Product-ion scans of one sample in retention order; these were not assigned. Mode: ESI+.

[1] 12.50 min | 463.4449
158.9599|898, 201.0774|390, 226.9490|964, 242.2894|478, 242.9330|456, 243.9449|353, 393.2094|1000, 399.2671|375, 455.2491|368, 461.2799|500

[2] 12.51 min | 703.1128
158.9613|439, 226.9501|1000, 362.9283|546, 363.9355|122, 430.9122|573, 431.9138|156, 498.9006|304, 566.8829|135, 663.4612|135, 701.3945|295

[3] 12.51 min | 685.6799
158.9619|111, 191.1896|120, 197.9694|186, 226.9515|221, 311.2978|105, 466.5417|114, 621.3932|111, 682.4183|122, 683.4322|1000, 683.6277|109

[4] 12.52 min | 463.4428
158.9624|280, 226.9493|1000, 257.9470|226, 259.1403|217, 270.3403|185, 295.9651|159, 362.9389|159, 393.2175|172, 430.9115|258, 461.8147|185

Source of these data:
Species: Cyanobacteria
MS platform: maXis
Preparation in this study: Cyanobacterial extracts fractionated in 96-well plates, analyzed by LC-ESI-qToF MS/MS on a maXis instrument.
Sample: method: LC-ESI-qToF MS/MS, maXis
Dataset: Cyanobacteria
